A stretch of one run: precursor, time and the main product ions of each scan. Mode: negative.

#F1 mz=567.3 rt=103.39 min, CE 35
227.1; 4 | 281.1; 4 | 321.6; 3 | 331.3; 4 | 351.6; 4 | 377.7; 5 | 396.9; 4 | 460.7; 2 | 477.5; 2 | 493.6; 2 | 495.6; 3 | 504.9; 7 | 505.6; 15 | 507.6; 13 | 509.5; 5 | 520.5; 13 | 521.7; 2 | 523.5; 5 | 524.2; 2 | 528.5; 3 | 529.2; 3 | 531.2; 100 | 531.9; 5 | 538.6; 8 | 548.7; 8 | 549.6; 35.

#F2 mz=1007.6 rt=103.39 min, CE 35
280.4; 6 | 288.1; 6 | 293.3; 38 | 294.3; 25 | 296.4; 5 | 305.3; 3 | 307.5; 4 | 311.4; 4 | 376.4; 6 | 379.1; 35 | 380.1; 3 | 397.2; 89 | 398.3; 27 | 415.2; 46 | 416.2; 14 | 516.0; 3 | 533.3; 5 | 557.4; 5 | 616.0; 5 | 659.4; 20 | 673.3; 31 | 674.3; 51 | 675.1; 5 | 677.3; 6 | 678.3; 23 | 690.3; 4 | 691.3; 28 | 692.3; 22 | 695.1; 4 | 709.7; 5 | 920.5; 15 | 954.1; 100 | 955.4; 5 | 971.0; 6 | 972.5; 22 | 990.6; 7.

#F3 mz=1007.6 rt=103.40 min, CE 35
293.3; 79 | 294.2; 21 | 295.2; 10 | 305.3; 8 | 311.4; 18 | 361.2; 5 | 379.1; 8 | 397.1; 100 | 398.3; 33 | 415.2; 45 | 416.1; 13 | 557.4; 5 | 659.3; 15 | 660.4; 9 | 673.3; 53 | 674.3; 21 | 677.0; 13 | 678.2; 24 | 679.3; 18 | 689.3; 5 | 690.3; 5 | 691.1; 32 | 692.1; 23 | 693.3; 18 | 709.4; 5 | 747.3; 6 | 796.5; 5 | 847.8; 5 | 920.3; 6 | 953.2; 50 | 954.3; 48 | 955.4; 23 | 971.2; 10 | 972.5; 16 | 973.4; 65 | 990.4; 7.

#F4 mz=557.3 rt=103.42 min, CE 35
457.2; 100.

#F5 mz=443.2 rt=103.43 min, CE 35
165.0; 8 | 166.1; 5 | 187.1; 6 | 217.1; 7 | 221.2; 6 | 229.5; 7 | 235.3; 5 | 241.3; 8 | 255.2; 7 | 256.4; 7 | 274.2; 5 | 283.4; 12 | 286.2; 6 | 293.1; 6 | 295.2; 11 | 340.5; 7 | 343.1; 6 | 348.5; 5 | 353.1; 16 | 359.2; 6 | 363.4; 7 | 371.3; 8 | 380.3; 7 | 383.5; 6 | 384.2; 6 | 387.3; 19 | 389.3; 12 | 396.6; 10 | 398.3; 15 | 399.5; 61 | 404.9; 11 | 407.3; 100 | 414.4; 10 | 424.6; 16 | 425.5; 49 | 427.4; 5.

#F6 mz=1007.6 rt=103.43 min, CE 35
280.4; 10 | 293.3; 100 | 294.2; 56 | 320.2; 7 | 379.2; 25 | 380.2; 7 | 397.2; 100 | 398.4; 40 | 415.3; 37 | 416.1; 4 | 533.6; 4 | 563.7; 6 | 564.4; 9 | 573.7; 5 | 593.4; 4 | 629.8; 7 | 659.0; 8 | 659.8; 17 | 673.2; 54 | 674.3; 44 | 677.2; 18 | 678.2; 7 | 678.9; 7 | 691.2; 47 | 692.5; 26 | 709.4; 10 | 717.8; 9 | 793.8; 4 | 919.3; 6 | 953.3; 27 | 954.2; 87 | 970.9; 13 | 971.9; 30 | 972.8; 18 | 990.1; 5 | 990.8; 8.

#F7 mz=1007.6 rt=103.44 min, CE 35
293.2; 74 | 294.2; 20 | 295.4; 8 | 311.4; 23 | 335.2; 4 | 361.4; 5 | 379.1; 11 | 397.2; 100 | 398.2; 22 | 398.9; 7 | 415.2; 20 | 457.4; 4 | 575.5; 4 | 611.6; 5 | 659.5; 8 | 673.3; 44 | 674.3; 18 | 675.4; 9 | 677.3; 12 | 679.1; 11 | 691.0; 19 | 691.8; 32 | 692.8; 25 | 693.6; 4 | 709.5; 4 | 819.6; 6 | 921.3; 6 | 935.6; 4 | 953.3; 37 | 954.3; 15 | 955.3; 49 | 956.3; 4 | 971.3; 24 | 972.8; 32 | 973.5; 38 | 990.8; 13.

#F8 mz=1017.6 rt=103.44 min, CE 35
311.6; 28 | 423.6; 14 | 559.9; 19 | 700.3; 16 | 711.9; 7 | 733.7; 20 | 735.0; 31 | 845.7; 8 | 859.5; 16 | 862.6; 11 | 910.1; 33 | 946.8; 57 | 956.0; 9 | 957.9; 8 | 958.8; 6 | 971.9; 9 | 976.0; 27 | 985.7; 17 | 999.9; 100 | 1001.0; 44.

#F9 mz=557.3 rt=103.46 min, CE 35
283.4; 3 | 457.2; 100.

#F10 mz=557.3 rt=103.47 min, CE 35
457.2; 100 | 458.3; 4.

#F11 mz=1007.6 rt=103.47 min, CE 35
279.2; 6 | 293.2; 72 | 294.4; 24 | 295.2; 5 | 312.2; 6 | 379.1; 9 | 380.2; 4 | 397.2; 100 | 398.1; 17 | 415.3; 28 | 416.2; 15 | 437.4; 4 | 457.7; 3 | 491.5; 3 | 586.7; 3 | 594.5; 10 | 637.3; 4 | 659.2; 13 | 660.3; 3 | 673.3; 41 | 674.3; 31 | 675.5; 2 | 677.6; 9 | 678.5; 8 | 691.1; 39 | 692.4; 13 | 751.7; 4 | 874.5; 3 | 891.9; 3 | 919.4; 4 | 920.4; 12 | 953.3; 38 | 954.4; 62 | 971.3; 29 | 972.5; 6 | 990.0; 12.

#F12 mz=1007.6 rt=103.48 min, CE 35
279.5; 4 | 293.2; 53 | 294.3; 18 | 295.3; 12 | 296.0; 3 | 305.1; 3 | 311.3; 15 | 379.2; 19 | 397.2; 100 | 398.2; 12 | 399.4; 9 | 415.3; 43 | 439.9; 3 | 551.1; 3 | 563.4; 5 | 582.4; 4 | 659.3; 5 | 660.5; 6 | 673.3; 30 | 674.3; 12 | 675.3; 6 | 677.1; 9 | 678.4; 7 | 679.3; 6 | 691.3; 42 | 692.4; 12 | 693.4; 5 | 951.5; 3 | 953.3; 51 | 954.3; 8 | 955.4; 22 | 957.4; 3 | 971.6; 4 | 972.9; 16 | 973.6; 27 | 992.0; 3.

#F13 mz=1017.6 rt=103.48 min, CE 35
339.5; 20 | 407.9; 13 | 523.2; 21 | 695.5; 32 | 796.1; 13 | 812.8; 22 | 818.6; 18 | 829.5; 26 | 838.2; 31 | 883.5; 41 | 894.6; 58 | 898.7; 22 | 930.5; 39 | 931.9; 92 | 944.0; 36 | 960.8; 25 | 974.0; 100 | 975.3; 33 | 982.0; 61 | 999.6; 83 | 1000.7; 66.

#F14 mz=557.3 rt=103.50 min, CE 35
283.4; 2 | 457.2; 100.

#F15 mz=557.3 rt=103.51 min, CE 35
457.2; 100.

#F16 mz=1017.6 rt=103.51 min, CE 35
505.3; 11 | 633.6; 11 | 660.1; 36 | 674.2; 26 | 763.5; 28 | 819.5; 17 | 842.4; 20 | 916.6; 35 | 918.6; 100 | 940.0; 17 | 958.3; 16 | 963.2; 7 | 969.9; 34 | 972.3; 9 | 983.5; 5 | 987.0; 46 | 990.9; 38 | 999.6; 7 | 1000.6; 61.

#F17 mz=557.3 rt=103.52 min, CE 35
255.3; 2 | 283.4; 3 | 303.2; 2 | 339.4; 4 | 457.1; 19 | 458.2; 57 | 459.2; 100 | 475.5; 2 | 484.3; 2 | 505.5; 4 | 515.5; 2 | 530.4; 2 | 541.5; 10.

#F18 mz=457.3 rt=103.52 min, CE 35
151.2; 8 | 166.0; 6 | 193.1; 6 | 202.9; 33 | 221.0; 6 | 225.1; 7 | 243.2; 8 | 251.0; 8 | 255.5; 7 | 283.4; 62 | 303.5; 37 | 312.2; 10 | 331.1; 10 | 347.7; 6 | 355.3; 15 | 369.4; 8 | 372.3; 7 | 387.4; 100 | 388.4; 20 | 389.4; 15 | 395.5; 17 | 396.6; 12 | 397.4; 35 | 410.0; 23 | 411.1; 44 | 413.2; 69 | 415.5; 77 | 419.5; 12 | 420.3; 7 | 421.3; 37 | 422.5; 24 | 424.6; 7 | 438.5; 56 | 439.4; 78 | 441.6; 8 | 443.4; 8.

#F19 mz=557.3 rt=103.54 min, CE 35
457.1; 100.

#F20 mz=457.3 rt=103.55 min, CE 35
152.2; 4 | 202.9; 29 | 203.7; 5 | 205.0; 9 | 231.0; 7 | 261.3; 4 | 271.0; 9 | 283.3; 100 | 299.3; 16 | 303.4; 31 | 312.2; 4 | 335.2; 6 | 339.6; 5 | 343.0; 4 | 357.4; 5 | 381.7; 6 | 383.5; 6 | 387.3; 47 | 388.2; 4 | 389.0; 15 | 395.6; 17 | 397.5; 17 | 404.1; 4 | 405.6; 6 | 409.4; 9 | 410.8; 17 | 411.5; 13 | 413.5; 54 | 415.4; 27 | 421.4; 21 | 425.2; 10 | 428.8; 7 | 429.4; 13 | 438.5; 13 | 439.4; 20 | 441.2; 19.

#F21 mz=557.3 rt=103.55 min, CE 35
284.4; 3 | 457.3; 24 | 458.2; 72 | 459.3; 100 | 505.4; 7 | 541.5; 8.

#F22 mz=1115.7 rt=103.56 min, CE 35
778.6; 23 | 860.4; 51 | 865.2; 21 | 970.7; 8 | 983.7; 20 | 999.9; 9 | 1007.5; 26 | 1013.7; 34 | 1027.5; 67 | 1038.5; 18 | 1055.7; 52 | 1057.7; 12 | 1097.3; 100 | 1098.1; 27.

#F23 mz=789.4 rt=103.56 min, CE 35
283.3; 23 | 290.1; 2 | 330.4; 3 | 363.9; 3 | 427.1; 4 | 450.4; 3 | 453.3; 100 | 456.3; 14 | 457.2; 23 | 458.2; 93 | 459.4; 18 | 466.5; 4 | 507.4; 2 | 513.0; 7 | 519.8; 3 | 537.0; 4 | 565.3; 4 | 567.2; 7 | 573.1; 31 | 598.6; 2 | 600.5; 5 | 614.7; 2 | 625.4; 3 | 687.1; 3 | 701.5; 5 | 714.7; 4 | 727.9; 12 | 734.5; 3 | 743.7; 6 | 750.8; 12 | 751.8; 5 | 752.8; 5 | 753.7; 3 | 770.9; 5 | 771.8; 24 | 775.6; 4.

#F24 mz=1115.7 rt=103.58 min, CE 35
493.1; 13 | 731.1; 32 | 957.8; 18 | 983.5; 17 | 1003.7; 19 | 1039.5; 6 | 1042.0; 6 | 1070.7; 100 | 1071.3; 28 | 1079.9; 20 | 1081.7; 15 | 1096.9; 65 | 1097.5; 12 | 1098.2; 50.

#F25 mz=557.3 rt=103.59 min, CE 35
457.3; 15 | 458.4; 49 | 459.3; 100 | 503.5; 3 | 522.3; 2.

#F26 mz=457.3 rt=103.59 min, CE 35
144.9; 5 | 149.1; 8 | 191.0; 8 | 192.0; 12 | 201.0; 7 | 202.9; 43 | 203.8; 8 | 221.0; 6 | 229.5; 7 | 255.1; 7 | 283.3; 100 | 296.2; 7 | 303.2; 6 | 352.5; 6 | 355.3; 19 | 357.2; 12 | 365.5; 7 | 387.4; 68 | 389.3; 19 | 395.3; 8 | 396.3; 18 | 397.4; 15 | 410.2; 23 | 411.4; 18 | 413.3; 86 | 414.2; 8 | 415.3; 42 | 416.5; 6 | 419.8; 9 | 421.3; 37 | 426.6; 15 | 439.3; 16 | 439.9; 9 | 441.4; 25 | 442.1; 5 | 451.5; 6.

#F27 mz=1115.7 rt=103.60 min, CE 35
758.0; 39 | 859.0; 11 | 998.0; 19 | 1069.3; 57 | 1078.7; 54 | 1084.4; 31 | 1086.2; 18 | 1097.9; 100 | 1098.9; 56 | 1099.6; 37.

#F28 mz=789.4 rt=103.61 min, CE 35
283.2; 18 | 441.3; 5 | 453.2; 100 | 454.4; 5 | 456.2; 14 | 457.7; 27 | 458.4; 27 | 459.3; 5 | 509.2; 4 | 513.1; 7 | 563.2; 3 | 565.5; 3 | 573.1; 22 | 633.6; 3 | 709.7; 3 | 716.8; 3 | 727.6; 4 | 745.3; 3 | 750.6; 10 | 751.3; 2 | 752.7; 9 | 753.5; 4 | 771.4; 7 | 772.2; 3.

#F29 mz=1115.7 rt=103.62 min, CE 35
437.1; 36 | 547.3; 56 | 553.6; 21 | 848.0; 75 | 880.9; 17 | 951.8; 15 | 957.4; 30 | 1007.2; 56 | 1015.1; 100 | 1030.1; 31 | 1054.5; 24 | 1060.1; 52 | 1072.2; 26.

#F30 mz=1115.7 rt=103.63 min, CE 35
585.1; 68 | 642.6; 27 | 737.5; 19 | 786.2; 72 | 819.8; 49 | 916.2; 23 | 957.7; 19 | 988.9; 34 | 1000.8; 37 | 1015.7; 39 | 1025.9; 21 | 1028.6; 17 | 1056.5; 14 | 1070.9; 57 | 1082.8; 43 | 1097.8; 54 | 1098.5; 100.

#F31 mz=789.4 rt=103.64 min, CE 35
283.3; 16 | 441.6; 4 | 453.4; 100 | 454.2; 5 | 456.3; 10 | 457.3; 20 | 458.3; 33 | 459.2; 13 | 479.4; 2 | 512.8; 12 | 573.1; 36 | 615.7; 2 | 668.6; 3 | 687.6; 3 | 718.2; 4 | 735.6; 5 | 745.4; 11 | 746.0; 4 | 747.2; 2 | 750.6; 12 | 751.4; 7 | 752.7; 3 | 770.6; 3 | 771.8; 7 | 773.7; 4.

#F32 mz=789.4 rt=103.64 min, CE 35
283.6; 5 | 284.4; 13 | 327.3; 3 | 371.4; 4 | 453.3; 49 | 454.4; 100 | 458.3; 14 | 459.3; 25 | 513.3; 9 | 514.1; 14 | 550.3; 3 | 566.3; 8 | 567.3; 3 | 573.2; 7 | 574.1; 17 | 592.9; 3 | 619.4; 6 | 641.7; 5 | 657.6; 3 | 676.0; 5 | 727.9; 9 | 728.7; 3 | 729.7; 4 | 745.9; 12 | 751.8; 4 | 752.8; 12 | 753.5; 2 | 771.8; 22 | 772.9; 18 | 789.7; 3.

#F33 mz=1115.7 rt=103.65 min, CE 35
515.4; 36 | 787.7; 25 | 820.4; 89 | 825.4; 33 | 843.3; 23 | 1057.7; 44 | 1073.8; 100 | 1089.5; 19 | 1098.9; 57.

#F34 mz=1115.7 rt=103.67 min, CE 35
406.4; 9 | 606.6; 12 | 623.4; 17 | 766.6; 22 | 881.5; 18 | 883.8; 11 | 955.6; 18 | 1011.5; 29 | 1012.2; 36 | 1078.2; 22 | 1081.3; 7 | 1098.7; 100 | 1099.5; 27.

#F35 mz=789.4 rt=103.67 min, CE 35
283.4; 11 | 284.4; 10 | 452.7; 9 | 453.5; 55 | 454.3; 100 | 456.4; 6 | 457.3; 3 | 458.1; 13 | 459.2; 8 | 506.6; 4 | 512.9; 3 | 513.8; 7 | 572.6; 5 | 574.2; 52 | 621.7; 2 | 626.1; 7 | 668.9; 3 | 670.2; 4 | 675.6; 2 | 728.0; 5 | 744.5; 4 | 754.3; 5 | 755.0; 2 | 771.4; 10 | 772.1; 10 | 773.0; 7.

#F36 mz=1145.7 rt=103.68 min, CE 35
537.4; 79 | 774.6; 87 | 817.0; 92 | 829.2; 100 | 943.5; 52 | 950.3; 57 | 1043.9; 41 | 1081.0; 77 | 1127.2; 44 | 1127.9; 28.

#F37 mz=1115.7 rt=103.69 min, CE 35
355.3; 39 | 497.1; 34 | 505.7; 37 | 647.8; 25 | 685.7; 24 | 709.7; 39 | 776.5; 55 | 817.2; 10 | 839.6; 22 | 855.6; 22 | 900.2; 46 | 943.3; 64 | 944.3; 19 | 945.6; 36 | 958.7; 44 | 1001.4; 11 | 1007.9; 25 | 1035.4; 50 | 1058.7; 59 | 1098.5; 43 | 1099.1; 100.

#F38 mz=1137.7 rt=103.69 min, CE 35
397.2; 100 | 479.7; 20 | 587.7; 41 | 589.5; 10 | 604.7; 24 | 619.5; 22 | 673.7; 14 | 783.2; 63 | 856.7; 11 | 989.1; 42 | 1078.8; 46 | 1099.6; 29.

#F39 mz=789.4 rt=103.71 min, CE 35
280.2; 2 | 283.4; 15 | 284.3; 11 | 453.4; 71 | 454.4; 100 | 456.1; 3 | 457.1; 6 | 458.2; 17 | 459.2; 9 | 478.2; 2 | 513.2; 3 | 514.1; 11 | 566.6; 5 | 573.3; 36 | 574.2; 42 | 618.3; 2 | 622.5; 2 | 660.9; 2 | 665.8; 4 | 697.6; 3 | 702.5; 6 | 712.0; 3 | 718.1; 7 | 727.8; 4 | 728.8; 3 | 733.7; 6 | 745.7; 5 | 748.1; 5 | 751.6; 4 | 754.2; 15 | 754.9; 6 | 762.6; 3 | 771.7; 19 | 772.8; 10.

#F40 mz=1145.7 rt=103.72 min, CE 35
565.4; 24 | 672.9; 12 | 791.5; 49 | 798.0; 27 | 864.7; 29 | 900.6; 32 | 1055.1; 14 | 1081.0; 100 | 1084.1; 25 | 1092.0; 41 | 1127.0; 14.

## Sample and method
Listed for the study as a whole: food metagenome, blank sample
MS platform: LTQ-FT (Thermo Fisher Scientific)
Sample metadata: food: Bread; organism: food metagenome
Dataset: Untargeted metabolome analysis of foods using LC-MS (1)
